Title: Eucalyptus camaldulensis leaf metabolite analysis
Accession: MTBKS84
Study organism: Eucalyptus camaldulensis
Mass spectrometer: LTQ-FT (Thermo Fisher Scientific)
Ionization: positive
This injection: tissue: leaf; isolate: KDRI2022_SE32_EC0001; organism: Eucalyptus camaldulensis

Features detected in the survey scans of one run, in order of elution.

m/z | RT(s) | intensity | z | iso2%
303.105 | 1020 | 1.1e4 | - | -
235.181 | 1022 | 6.6e4 | - | -
380.032 | 1026 | 4.6e4 | - | -
382.176 | 1028 | 1.6e4 | - | -
382.161 | 1030 | 2.3e4 | 1 | -
404.142 | 1030 | 1.2e4 | - | -
311.995 | 1031 | 1.4e4 | - | -
825.077 | 1035 | 1.5e4 | - | -
235.181 | 1037 | 5.2e4 | - | -
820.122 | 1037 | 2.3e4 | 1 | -
503.174 | 1039 | 1.2e4 | - | -
220.118 | 1041 | 1.2e4 | - | -
311.995 | 1041 | 1.1e4 | - | -
380.032 | 1042 | 3.5e4 | 1 | -
410.129 | 1042 | 1.0e4 | - | -
484.145 | 1044 | 1.5e4 | 1 | -
652.115 | 1048 | 3.7e4 | 1 | -
379.039 | 1048 | 1.7e4 | - | -
410.130 | 1048 | 1.4e4 | - | -
657.070 | 1050 | 1.8e4 | 1 | -
811.403 | 1050 | 1.1e4 | - | -
315.105 | 1062 | 1.5e4 | - | -
380.032 | 1064 | 3.6e4 | 1 | -
349.139 | 1066 | 1.5e4 | - | -
308.001 | 1067 | 4.0e4 | - | -
349.144 | 1067 | 1.2e4 | - | -
349.147 | 1069 | 5.8e4 | - | -
473.127 | 1069 | 1.9e4 | - | -
379.039 | 1069 | 1.8e4 | - | -
811.419 | 1070 | 3.8e4 | 1 | -
309.998 | 1070 | 3.3e4 | - | -
377.042 | 1070 | 2.3e4 | - | -
311.995 | 1070 | 1.2e4 | - | -
451.145 | 1070 | 1.1e4 | - | -
303.142 | 1070 | 1.0e4 | - | -
468.171 | 1072 | 1.4e4 | - | -
503.137 | 1072 | 1.3e4 | - | -
610.275 | 1072 | 1.0e4 | - | -
355.100 | 1078 | 1.2e4 | - | -
235.181 | 1080 | 5.6e4 | - | -
501.122 | 1080 | 3.2e4 | - | -
416.213 | 1080 | 1.2e4 | - | -
289.126 | 1080 | 1.1e4 | - | -
423.183 | 1084 | 2.1e4 | - | -
469.354 | 1084 | 1.3e4 | - | -
355.100 | 1086 | 4.1e4 | 1 | -
235.177 | 1086 | 4.0e4 | - | -
378.025 | 1086 | 2.7e4 | - | -
373.184 | 1086 | 2.6e4 | - | -
379.039 | 1086 | 2.0e4 | 1 | -
368.228 | 1086 | 1.8e4 | - | -
461.163 | 1086 | 1.3e4 | - | -
355.091 | 1086 | 1.0e4 | - | -
271.188 | 1090 | 1.6e4 | - | -
423.184 | 1092 | 7.4e4 | 1 | -
377.042 | 1092 | 1.9e4 | - | -
423.172 | 1092 | 1.5e4 | - | -
807.067 | 1097 | 2.4e4 | 1 | -
802.112 | 1098 | 3.7e4 | 1 | -
554.313 | 1101 | 1.7e4 | - | -
767.074 | 1101 | 1.3e4 | 1 | -
381.107 | 1102 | 2.8e4 | - | -
560.093 | 1102 | 1.5e4 | - | -
316.629 | 1102 | 1.4e4 | - | -
1099.263 | 1104 | 2.4e4 | 1 | -
1104.219 | 1105 | 1.7e4 | - | -
612.251 | 1105 | 1.5e4 | 2 | -
612.266 | 1105 | 1.3e4 | - | -
464.187 | 1105 | 1.2e4 | - | -
637.267 | 1105 | 1.2e4 | - | -
610.342 | 1105 | 1.2e4 | - | -
464.202 | 1106 | 7.2e4 | 1 | -
319.140 | 1106 | 6.8e4 | - | -
316.128 | 1106 | 6.2e4 | - | -
615.259 | 1106 | 6.1e4 | 1 | -
593.302 | 1106 | 5.9e4 | 1 | -
610.304 | 1106 | 5.4e4 | 1 | -
615.274 | 1106 | 4.1e4 | - | -
315.177 | 1106 | 2.2e4 | - | -
760.350 | 1106 | 2.0e4 | 2 | -
297.148 | 1106 | 1.9e4 | - | -
316.121 | 1106 | 1.5e4 | 2 | -
297.152 | 1106 | 1.4e4 | - | -
683.272 | 1108 | 4.5e4 | 1 | -
708.167 | 1108 | 1.2e4 | 2 | -
1098.259 | 1109 | 5.5e4 | - | -
677.255 | 1109 | 4.8e4 | 1 | -
1042.385 | 1109 | 4.6e4 | 1 | 19
1047.340 | 1109 | 4.1e4 | 1 | -
905.430 | 1109 | 1.6e4 | - | -
673.243 | 1109 | 1.5e4 | - | -
335.111 | 1109 | 1.0e4 | - | -
553.310 | 1110 | 6.6e4 | - | -
380.032 | 1110 | 4.1e4 | 1 | -
381.107 | 1110 | 3.7e4 | - | -
1103.215 | 1110 | 2.8e4 | - | -
342.213 | 1110 | 1.8e4 | - | -
729.210 | 1110 | 1.8e4 | - | -
387.124 | 1110 | 1.5e4 | - | -
711.199 | 1110 | 1.5e4 | - | -
532.155 | 1110 | 1.3e4 | - | -
958.490 | 1110 | 1.3e4 | 2 | -
746.222 | 1110 | 1.1e4 | 1 | -
746.236 | 1112 | 6.5e4 | 1 | -
751.192 | 1112 | 5.1e4 | 1 | -
746.199 | 1112 | 1.2e4 | 1 | -
235.181 | 1116 | 4.4e4 | - | -
271.188 | 1118 | 1.4e4 | - | -
311.995 | 1120 | 1.3e4 | - | -
379.039 | 1122 | 1.9e4 | 1 | -
395.095 | 1122 | 1.2e4 | - | -
807.067 | 1124 | 6.9e4 | 1 | 9
767.074 | 1124 | 4.3e4 | 1 | -
802.069 | 1124 | 3.0e4 | 1 | 9
453.046 | 1124 | 2.0e4 | - | -
807.024 | 1124 | 1.8e4 | 1 | -
785.085 | 1124 | 1.7e4 | 1 | -
398.561 | 1124 | 1.4e4 | - | -
235.177 | 1126 | 3.7e4 | - | -
802.096 | 1126 | 3.0e4 | 1 | -
473.559 | 1126 | 1.4e4 | 2 | -
807.052 | 1128 | 1.5e4 | 1 | -
309.999 | 1130 | 2.6e4 | - | -
377.042 | 1132 | 2.8e4 | - | -
371.168 | 1132 | 2.2e4 | - | -
366.212 | 1132 | 1.6e4 | - | -
469.354 | 1132 | 1.1e4 | - | -
825.078 | 1138 | 1.6e4 | - | -
635.089 | 1140 | 4.3e4 | 1 | -
820.122 | 1140 | 2.1e4 | 1 | -
617.078 | 1142 | 5.1e4 | 1 | -
652.087 | 1142 | 1.7e4 | 1 | -
652.104 | 1142 | 1.4e4 | - | -
657.041 | 1142 | 1.2e4 | 1 | -
235.181 | 1148 | 7.5e4 | - | -
309.998 | 1148 | 3.6e4 | - | -
380.032 | 1150 | 4.2e4 | - | -
811.921 | 1154 | 1.3e4 | - | -
465.193 | 1154 | 1.3e4 | - | -
235.181 | 1156 | 7.1e4 | - | -
235.177 | 1156 | 3.9e4 | - | -
376.029 | 1156 | 3.4e4 | - | -
527.101 | 1156 | 2.7e4 | - | -
522.146 | 1156 | 1.5e4 | - | -
311.995 | 1156 | 1.3e4 | - | -
625.276 | 1156 | 1.2e4 | - | -
460.239 | 1156 | 1.1e4 | - | -
343.066 | 1158 | 1.0e4 | - | -
235.181 | 1164 | 7.1e4 | - | -
413.106 | 1164 | 1.3e4 | - | -
453.045 | 1164 | 1.1e4 | - | -
373.184 | 1166 | 1.5e4 | - | -
371.168 | 1175 | 2.5e4 | - | -
342.176 | 1175 | 1.3e4 | - | -
311.995 | 1175 | 1.3e4 | - | -
347.131 | 1181 | 3.2e4 | 1 | -
377.178 | 1181 | 1.9e4 | - | -
342.176 | 1181 | 1.8e4 | - | -
379.039 | 1183 | 1.9e4 | - | -
372.223 | 1183 | 1.7e4 | - | -
380.032 | 1185 | 3.8e4 | 1 | -
930.118 | 1185 | 1.4e4 | 2 | -
395.095 | 1187 | 1.5e4 | - | -
348.165 | 1187 | 1.2e4 | - | -
353.121 | 1187 | 1.0e4 | - | -
271.188 | 1189 | 2.1e4 | - | -
368.228 | 1189 | 1.3e4 | 1 | -
235.181 | 1190 | 7.3e4 | 1 | -
303.141 | 1190 | 1.2e4 | - | -
373.184 | 1193 | 5.1e4 | 1 | -
395.095 | 1193 | 3.3e4 | - | -
368.228 | 1193 | 2.7e4 | 1 | -
373.104 | 1193 | 2.5e4 | 1 | -
298.186 | 1193 | 1.4e4 | - | -
467.210 | 1193 | 1.3e4 | - | -
443.116 | 1193 | 1.1e4 | - | -
385.074 | 1195 | 3.3e4 | - | -
303.142 | 1197 | 5.1e4 | 1 | -
281.160 | 1197 | 2.2e4 | - | -
373.110 | 1197 | 1.9e4 | - | -
393.173 | 1197 | 1.5e4 | - | -
474.174 | 1198 | 1.2e4 | - | -
236.184 | 1200 | 1.2e4 | - | -
380.119 | 1203 | 5.8e4 | 1 | -
385.074 | 1205 | 6.9e4 | 1 | -
476.159 | 1205 | 1.4e4 | - | -
413.106 | 1205 | 1.1e4 | - | -
380.109 | 1205 | 1.1e4 | - | -
385.064 | 1206 | 1.0e4 | - | -
380.119 | 1208 | 3.8e4 | - | -
363.092 | 1208 | 2.5e4 | 1 | -
331.100 | 1209 | 1.4e4 | - | -
453.045 | 1214 | 1.1e4 | - | -
331.100 | 1216 | 2.0e4 | - | -
326.145 | 1216 | 1.8e4 | - | -
271.188 | 1216 | 1.7e4 | - | -
380.032 | 1218 | 2.8e4 | - | -
435.184 | 1218 | 1.7e4 | - | -
416.212 | 1218 | 1.4e4 | - | -
517.155 | 1220 | 1.7e4 | - | -
